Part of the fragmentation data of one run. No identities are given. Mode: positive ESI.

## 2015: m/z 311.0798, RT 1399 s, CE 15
111.023[9.7];132.902[8.9];156.078[7.1];187.834[14.9];189.847[6.7];191.867[11.5];192.869[8.7];193.869[9.7];209.873[100.0];210.874[23.6];210.883[10.8];211.871[7.0];212.877[11.0];220.870[9.7];221.858[10.4];225.856[9.3];229.880[6.7];233.838[8.7];249.826[7.8];250.894[14.1];250.902[27.9];251.901[10.6]

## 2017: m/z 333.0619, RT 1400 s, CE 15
151.059[25.5];156.895[29.8];172.083[100.0];191.917[41.5];196.892[44.7];198.868[39.4];201.940[36.2];204.839[47.9];217.842[42.6];235.834[22.3];236.026[24.5];248.880[24.5];249.833[31.9];250.841[29.8];251.837[47.9];256.862[47.9];258.842[34.0];272.853[27.7];278.797[40.4];314.846[24.5];317.847[24.5];331.150[50.0]

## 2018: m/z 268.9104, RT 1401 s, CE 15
122.954[56.5];125.024[50.0];127.887[54.3];140.958[87.0];141.112[60.8];154.932[63.0];169.860[100.0];171.859[57.3];171.865[90.7];184.888[89.1];185.856[95.7];187.853[97.8];192.869[93.5];194.877[71.7];210.006[56.5];210.876[82.4];210.885[70.0];211.884[50.0];212.867[91.3];213.838[87.0];213.880[50.0];218.865[58.7]

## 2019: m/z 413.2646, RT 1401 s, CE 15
140.956[45.2];144.931[72.6];204.835[75.8];211.848[33.9];236.841[40.3];249.806[41.9];249.837[82.3];256.855[58.1];262.768[40.3];272.864[48.4];276.827[37.1];278.309[100.0];282.825[40.3];289.968[50.0];293.824[70.9];311.991[38.7];332.811[54.8];334.811[35.5];348.813[37.1];351.748[38.7];377.822[54.8];402.899[37.1]

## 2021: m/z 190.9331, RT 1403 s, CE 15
107.048[10.3];111.981[5.3];132.905[100.0];133.904[13.7];134.894[23.6];135.039[7.3];135.044[37.7];137.063[9.5];140.949[9.8];149.118[10.7];150.914[17.9];152.902[6.1];168.923[7.6];173.931[9.5];175.918[7.3];176.074[9.1]

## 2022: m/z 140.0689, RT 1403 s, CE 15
118.883[100.0]

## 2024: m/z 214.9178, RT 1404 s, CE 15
115.059[30.3];128.912[28.6];130.909[66.1];133.912[26.8];135.868[35.1];140.917[100.0];150.915[55.4];152.124[46.4];171.882[35.2];200.932[26.8]

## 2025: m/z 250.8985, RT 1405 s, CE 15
115.901[31.1];132.904[46.7];133.911[40.0];134.914[51.1];149.906[100.0];150.914[46.7];153.072[42.2];160.917[62.2];167.919[57.8];176.903[93.3];178.908[73.3];183.117[44.4];188.861[62.2];192.931[46.7];193.106[51.1];195.948[40.0];204.836[60.0];214.902[42.2];235.879[31.1]

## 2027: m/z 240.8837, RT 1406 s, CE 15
116.908[22.9];132.902[59.5];133.903[20.3];134.903[20.3];139.052[43.2];151.923[100.0];153.919[21.6];154.063[26.6];156.083[37.8];158.875[41.9];167.872[32.4];168.927[37.8];174.861[27.0];195.046[32.4];199.072[27.0];200.865[21.6];203.085[25.7];205.877[18.9];206.903[27.0];209.891[33.8];210.921[51.3];221.021[32.4]

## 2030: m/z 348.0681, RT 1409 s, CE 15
134.899[16.5];136.064[37.0];136.897[20.2];166.027[13.3];193.050[12.2];203.880[16.5];204.832[100.0];247.837[22.9];248.823[12.5];248.831[14.7];249.838[24.9];250.833[17.6];251.824[16.0];266.831[27.1];267.845[18.6];287.842[15.4];289.845[13.8];293.818[25.0];295.814[15.4];309.794[30.9];310.816[28.7];311.837[18.6]

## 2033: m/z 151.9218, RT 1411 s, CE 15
103.862[100.0];110.224[78.3];110.549[65.2];124.969[73.9];131.028[82.6]

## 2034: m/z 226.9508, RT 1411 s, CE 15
132.904[100.0];139.919[11.7];140.912[14.8];148.911[33.6];149.906[91.0];150.919[25.0];150.974[14.8];152.013[15.6];155.861[15.6];167.919[17.2];173.092[14.1];208.945[18.0];210.943[13.1];212.922[18.8]

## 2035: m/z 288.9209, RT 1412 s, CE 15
116.934[64.3];129.881[67.7];144.863[50.7];156.903[50.7];166.928[44.0];171.861[59.2];172.859[100.0];172.863[61.7];173.938[38.9];186.880[55.8];188.953[38.9];209.873[44.0];210.874[55.8];211.881[46.8];217.839[44.0];225.948[44.0];230.881[51.8];232.821[65.8];232.831[53.9];233.831[44.0];249.826[38.9];282.835[59.2]

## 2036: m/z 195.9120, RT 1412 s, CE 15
116.870[60.0];133.914[60.0];136.899[64.0];138.968[88.0];149.190[72.0];154.913[100.0]

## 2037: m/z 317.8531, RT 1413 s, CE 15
112.900[68.7];132.051[100.0];154.913[52.8];169.866[42.3];178.909[50.2];180.894[58.1];184.887[52.8];190.869[50.2];196.822[66.0];207.830[60.7];209.894[50.2];212.868[50.2];215.824[52.8];232.830[44.3];241.007[68.7];241.855[66.0];252.839[50.2];253.895[44.7];259.293[55.2];262.862[47.5];278.831[42.3];280.872[55.4]

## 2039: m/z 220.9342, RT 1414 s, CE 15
111.892[13.8];132.904[43.2];133.912[100.0];136.926[41.4];148.915[13.8];162.970[30.3];172.936[15.6];176.904[25.6];177.096[13.8];179.085[28.5];180.094[13.8];180.958[22.1];180.974[31.2];204.058[39.5];205.838[13.8];212.262[19.3];219.101[17.5]

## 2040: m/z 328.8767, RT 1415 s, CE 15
180.874[26.4];188.840[37.4];193.894[31.9];195.889[50.5];206.868[28.6];232.826[33.3];232.835[40.2];233.859[28.6];248.879[28.6];249.830[71.6];249.837[82.9];250.832[26.4];262.160[28.6];265.845[54.9];266.804[36.3];269.842[54.9];270.847[100.0];271.838[27.5];274.823[35.2];287.850[45.6];305.857[46.9];317.354[28.6]

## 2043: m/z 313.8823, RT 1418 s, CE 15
120.003[38.6];128.871[34.7];149.106[34.7];162.936[31.9];173.873[63.9];176.886[41.7];187.831[43.1];189.850[51.4];191.849[50.0];198.908[33.3];209.871[100.0];212.880[38.9];217.871[40.3];223.831[36.1];233.839[59.7];236.899[29.2];248.877[27.8];254.872[36.1];255.875[51.4];267.839[41.7];278.832[30.6];285.861[70.8]

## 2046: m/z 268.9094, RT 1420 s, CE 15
128.896[31.9];150.916[52.9];160.914[48.5];162.912[26.4];174.937[64.6];181.925[27.9];198.926[26.4];199.933[24.6];209.875[74.9];209.900[37.5];209.908[66.5];210.768[41.1];210.876[100.0];210.882[90.9];212.888[54.3];213.841[44.0];213.877[32.3];224.909[36.7];231.844[35.3];232.871[44.0];233.858[33.8];259.951[27.9]

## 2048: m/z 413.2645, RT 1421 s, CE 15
141.068[43.6];196.195[100.0];212.844[47.4];245.767[79.0];249.833[42.1];252.838[49.1];262.801[40.4];262.858[81.0];265.811[45.6];274.863[80.7];282.810[57.9];302.822[64.9];323.805[40.4];324.862[42.1];346.282[40.4];349.832[40.4];354.310[57.9];356.246[66.7];373.254[54.4];377.791[47.4];395.777[50.9];404.698[52.6]

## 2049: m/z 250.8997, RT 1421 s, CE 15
106.927[21.1];118.921[23.2];122.083[19.8];130.900[26.3];132.902[28.1];132.907[92.2];133.911[100.0];134.907[21.1];134.919[17.9];151.911[24.2];151.917[28.4];151.923[45.0];168.906[32.6];169.859[34.7];177.897[17.9];178.910[24.2];182.920[34.7];191.852[22.1];197.930[22.1];206.830[29.5];208.990[20.0];235.878[18.9]

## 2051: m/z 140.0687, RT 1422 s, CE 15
118.032[100.0];122.740[89.5]

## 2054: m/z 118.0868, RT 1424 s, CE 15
118.090[100.0]

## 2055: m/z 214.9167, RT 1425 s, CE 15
112.902[100.0];132.905[83.3];133.914[61.8];134.907[66.7];140.919[79.2];140.970[79.2];143.062[70.8];172.114[70.2];173.082[83.3];177.898[70.8];189.056[79.2];198.905[66.3]

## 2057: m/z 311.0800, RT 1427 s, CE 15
140.921[11.2];189.849[11.5];192.871[19.7];205.841[10.9];209.871[100.0];209.879[16.6];210.871[44.9];210.880[22.3];211.867[26.0];211.875[42.8];212.111[12.6];219.770[16.0];227.878[23.3];227.884[15.5];228.882[11.7];245.899[13.4];246.895[10.9];248.827[12.3];250.898[21.4];251.897[15.1];252.904[14.9];274.857[10.6]

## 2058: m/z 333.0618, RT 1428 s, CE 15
135.007[50.0];137.002[100.0];172.887[36.2];195.123[46.6];195.869[43.1];200.041[31.0];212.832[34.5];222.848[70.7];224.156[60.4];232.831[32.8];233.835[39.6];234.099[55.2];243.763[75.9];243.889[46.6];249.965[46.6];258.138[44.8];271.848[63.8];272.843[34.5];272.886[41.4];273.816[31.0];291.855[44.8];296.804[34.5]

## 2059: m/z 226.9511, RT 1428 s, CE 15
117.916[17.2];120.956[16.1];126.972[19.5];132.904[100.0];133.913[21.8];149.906[35.6];157.166[19.5];158.071[26.2];167.871[21.8];167.918[18.4];169.911[21.8];174.075[21.8];185.882[47.1];194.871[19.5];208.781[68.9];222.075[16.1]

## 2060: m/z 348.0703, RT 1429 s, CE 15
111.893[12.2];120.039[20.9];132.903[19.2];136.064[51.4];139.078[24.0];175.908[12.6];204.834[100.0];205.828[20.1];206.904[20.9];208.890[19.2];230.838[20.9];232.231[13.5];243.990[20.5];248.825[13.1];249.831[31.7];249.841[35.0];256.847[17.0];258.847[16.6];265.828[41.9];277.808[16.1];292.832[14.0];293.823[21.7]

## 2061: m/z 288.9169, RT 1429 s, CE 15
140.918[63.8];144.933[46.8];153.911[57.5];157.876[42.5];170.871[48.9];172.863[91.2];173.869[72.4];184.886[97.9];186.879[42.6];194.865[42.6];195.012[51.1];200.919[42.6];206.899[40.4];210.876[87.3];211.868[60.6];211.874[53.0];212.877[48.6];229.877[72.4];230.886[59.6];239.882[44.7];251.850[44.7];251.903[100.0]

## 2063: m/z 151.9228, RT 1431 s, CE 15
120.070[31.7];128.566[100.0];130.558[23.8];144.014[31.7]

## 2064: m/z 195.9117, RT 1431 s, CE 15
104.945[39.6];118.921[67.9];132.905[100.0];136.935[28.3];138.960[74.1];138.965[56.1];139.897[31.9];139.954[34.0];151.923[28.3];151.971[37.7]

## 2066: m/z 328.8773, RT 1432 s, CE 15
131.988[41.2];135.006[48.1];136.064[41.2];189.828[63.6];195.127[67.0];232.827[65.3];240.874[56.7];247.837[75.6];248.758[77.3];249.831[56.9];249.836[63.4];251.834[67.0];252.837[51.3];262.830[44.7];265.879[60.2];270.838[56.7];287.849[100.0];288.839[53.3];291.824[51.6];300.859[44.7];307.848[56.7];318.019[53.3]

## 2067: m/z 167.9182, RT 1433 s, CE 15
104.847[62.1];110.698[81.3];117.151[55.2];156.093[100.0]

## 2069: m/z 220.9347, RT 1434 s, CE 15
111.892[42.7];116.058[20.0];118.955[29.3];132.905[26.7];133.906[32.9];133.913[100.0];134.902[25.3];138.968[25.3];142.893[21.3];146.995[22.1];147.913[53.3];148.921[18.7];151.920[95.9];156.894[44.0];157.896[29.3];169.071[37.3];217.865[26.7]

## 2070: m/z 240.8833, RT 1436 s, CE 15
112.923[39.1];120.955[54.3];156.887[76.1];167.877[52.2];172.861[43.5];178.910[52.2];179.921[37.0];180.932[100.0]

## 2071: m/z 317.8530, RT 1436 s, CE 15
114.920[31.2];131.088[39.6];142.946[41.4];150.911[39.6];155.876[39.6];157.901[83.3];171.857[100.0];196.871[70.8];211.849[35.1];218.873[43.8];219.787[41.7];224.921[43.8];231.872[33.3];233.841[60.4];234.841[45.8];254.832[39.6];256.076[97.9];260.829[89.6];272.871[37.5];273.905[50.0];274.893[75.0];279.882[47.9]

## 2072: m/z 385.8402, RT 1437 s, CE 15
140.071[27.0];208.909[32.4];212.891[100.0];216.895[28.4];228.889[25.7];238.892[27.0];240.841[27.0];254.845[90.5];255.813[25.7];256.843[29.7];266.797[40.6];277.826[64.8];277.836[29.7];283.819[43.2];289.853[27.0];295.845[33.8];296.827[31.1];299.817[31.1];300.839[47.3];303.776[41.9];311.836[56.7];327.803[29.7]

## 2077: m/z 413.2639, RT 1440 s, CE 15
152.888[22.9];157.898[17.4];165.965[17.4];256.852[19.3];262.869[24.8];265.802[31.9];265.812[37.6];267.845[18.3];274.861[23.9];280.839[33.0];282.848[36.7];283.820[24.8];289.806[22.0];293.800[18.3];302.141[20.2];327.884[42.2];349.802[26.6];352.819[37.6];368.770[18.3];380.753[35.8];380.810[18.3];413.263[100.0]

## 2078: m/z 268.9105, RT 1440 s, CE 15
112.904[21.8];140.959[40.2];171.858[25.3];187.792[51.7];192.868[21.9];192.873[26.3];194.874[39.1];194.903[24.0];196.875[27.6];205.865[50.6];206.897[65.7];206.906[73.2];210.879[100.0];210.932[43.7];212.877[21.8];215.824[21.8];230.879[26.4];231.055[23.0];235.857[35.6];248.826[24.1];249.972[21.8];254.852[21.8]

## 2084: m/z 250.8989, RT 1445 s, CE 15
107.035[48.8];107.085[34.9];116.911[34.9];132.908[58.2];133.907[100.0];133.914[48.8];134.912[47.9];149.903[34.9];193.013[44.2];194.912[39.5];203.078[48.8];209.933[60.4];228.117[32.6]

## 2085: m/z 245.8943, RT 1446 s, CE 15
112.900[46.7];140.919[28.3];144.916[35.0];150.916[35.0];164.927[23.3];170.895[29.4];175.859[26.4];176.058[40.0];180.922[100.0];182.937[32.8];183.901[25.0];198.929[28.3];200.934[41.7];216.924[31.7];228.902[46.7];234.952[39.9]

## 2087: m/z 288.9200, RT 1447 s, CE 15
131.882[22.8];144.847[18.9];148.936[43.3];153.888[20.5];172.862[40.2];176.878[25.2];180.093[18.9];187.958[45.7];201.785[22.8];206.899[20.5];209.875[22.0];211.852[23.6];211.864[21.9];211.873[39.2];212.871[100.0];218.938[18.9];227.840[19.7];232.830[18.9];245.284[18.9];247.114[24.4];247.885[19.4];252.907[22.0]

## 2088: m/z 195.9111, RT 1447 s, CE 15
132.906[78.2];133.915[62.1];136.933[58.6];137.868[100.0];138.955[82.8];191.921[82.8]

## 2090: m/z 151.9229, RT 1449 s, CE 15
110.058[100.0]

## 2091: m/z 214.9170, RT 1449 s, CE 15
130.064[42.8];132.904[41.3];134.900[21.4];135.914[25.6];136.923[30.6];140.915[55.7];140.920[100.0];141.067[22.9];149.911[30.6];158.930[22.9];170.059[39.8];177.023[61.2];177.926[41.3];206.824[33.6]

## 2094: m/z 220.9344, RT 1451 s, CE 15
102.892[9.4];109.013[11.7];111.891[8.8];116.932[11.7];118.921[9.1];129.899[10.0];131.915[25.2];132.901[19.7];132.907[8.4];133.914[100.0];134.110[8.2];137.907[8.2];149.107[15.8];151.916[29.3];162.120[10.6];162.146[25.8];162.183[17.0];165.792[31.7];168.920[15.8];186.947[8.8]

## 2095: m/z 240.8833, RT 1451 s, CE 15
118.919[55.4];140.887[29.2];154.863[49.2];156.859[21.5];168.070[24.6];170.073[24.5];170.915[23.1];172.063[50.8];172.863[61.5];174.863[73.8];180.914[52.3];211.789[23.1];214.122[52.3];218.100[23.1];229.082[100.0]

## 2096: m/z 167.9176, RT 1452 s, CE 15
132.900[78.6];135.942[100.0];164.987[67.9]

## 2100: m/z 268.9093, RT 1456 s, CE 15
110.951[56.1];119.089[40.2];135.004[32.9];136.902[32.9];141.920[29.3];150.911[31.7];154.886[29.0];162.067[37.8];170.071[24.4];173.854[24.4];188.857[28.1];196.922[53.3];199.924[58.5];206.898[64.6];210.135[25.6];210.880[100.0];211.059[21.9];225.886[28.1];233.857[25.6];234.895[24.4];244.907[31.7];253.098[32.9]

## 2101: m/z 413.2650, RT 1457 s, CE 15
189.016[47.8];205.844[47.8];229.848[45.7];250.837[71.7];251.817[87.0];258.842[84.8];266.256[100.0];271.795[71.7];271.814[76.1];281.825[78.3];298.796[52.2];302.152[47.8];307.767[47.8];309.871[52.2];311.848[63.0];325.802[67.4];341.233[56.5];344.908[73.9];354.760[73.9];355.797[65.2];378.885[54.3];388.122[100.0]

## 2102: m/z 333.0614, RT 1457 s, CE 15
129.878[29.1];132.989[29.1];135.008[100.0];140.886[27.9];142.077[40.5];156.892[26.6];169.865[38.0];170.020[57.0];172.881[27.9];202.840[39.2];212.868[31.6];232.060[50.6];242.872[64.6];245.890[31.6];255.844[44.3];271.865[25.3];274.840[32.9];281.800[40.5];290.041[68.4];294.824[31.6];297.117[43.0];306.148[34.2]

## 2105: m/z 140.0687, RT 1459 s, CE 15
112.377[44.7];113.801[100.0]

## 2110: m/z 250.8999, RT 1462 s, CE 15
102.092[50.0];121.961[31.6];132.908[76.3];133.913[32.0];134.899[30.3];149.904[21.1];150.914[73.7];151.922[54.0];153.200[30.3];154.891[25.0];165.923[29.0];172.863[25.0];173.926[47.4];176.898[19.7];184.049[25.0];187.835[25.0];194.909[72.7];195.908[29.0];209.914[44.7];210.102[38.0];212.917[100.0];235.076[46.0]

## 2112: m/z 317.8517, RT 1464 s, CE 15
157.100[85.7];174.878[52.6];176.899[73.5];182.889[32.6];199.090[53.1];200.084[36.7];200.922[49.0];206.823[30.6];209.876[30.6];212.839[36.7];215.825[65.3];227.126[44.9];230.833[30.6];231.865[38.8];233.834[56.5];235.857[36.5];245.894[53.1];250.829[36.7];254.877[34.7];270.846[100.0];277.823[32.6];287.845[63.3]

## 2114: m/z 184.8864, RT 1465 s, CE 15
101.964[43.0];103.052[74.6];104.959[43.0];106.962[51.7];120.955[43.0];122.960[45.9];124.972[40.2];132.901[43.0];132.909[51.4];140.969[100.0];149.905[49.1];149.910[31.7];152.064[43.0]

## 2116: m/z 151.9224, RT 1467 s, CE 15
112.638[100.0];113.812[23.1];125.367[52.3];125.609[30.8];131.385[36.9];144.979[26.1]

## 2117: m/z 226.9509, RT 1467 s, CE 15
125.906[38.9];127.865[29.6];132.904[70.1];133.911[72.2];134.906[72.2];140.894[35.2];149.906[74.1];149.970[32.9];151.912[35.2];151.921[31.5];156.892[35.2];160.912[27.8];167.071[46.3];167.920[100.0];168.921[39.9];168.927[29.6];185.887[33.3];187.832[31.5];198.215[40.7];201.140[51.9];210.056[27.8];223.791[46.3]

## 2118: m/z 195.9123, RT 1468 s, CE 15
109.967[45.2];118.919[25.7];118.922[61.5];120.951[83.3];124.963[100.0];127.903[45.2];132.906[52.4];136.046[66.7];138.963[78.6];150.918[81.0];153.909[50.0];156.974[54.8];158.885[59.5];162.973[35.7];165.074[52.4]

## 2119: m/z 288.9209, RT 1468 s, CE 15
111.869[26.9];136.062[46.5];149.096[28.6];149.905[34.0];154.897[28.6];172.860[41.2];187.854[34.0];193.867[42.9];204.852[37.6];209.879[30.4];211.867[69.6];211.875[100.0];211.880[55.4];220.847[50.1];229.868[32.2];231.862[64.4];232.912[30.4];237.852[41.2];249.885[34.0];254.149[57.3];272.916[37.6];277.749[32.2]

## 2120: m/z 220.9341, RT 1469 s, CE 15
111.892[41.3];114.962[45.7];115.053[84.8];122.954[32.6];132.904[100.0];133.091[54.3];133.909[82.6];133.917[87.0];143.971[43.5];147.900[34.4];148.923[54.3];149.927[52.2];150.911[47.1];151.921[80.4];152.060[54.3];159.876[50.0];162.868[54.3];176.144[32.6];191.002[34.8]

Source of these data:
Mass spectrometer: Waters SYNAPT G2-S
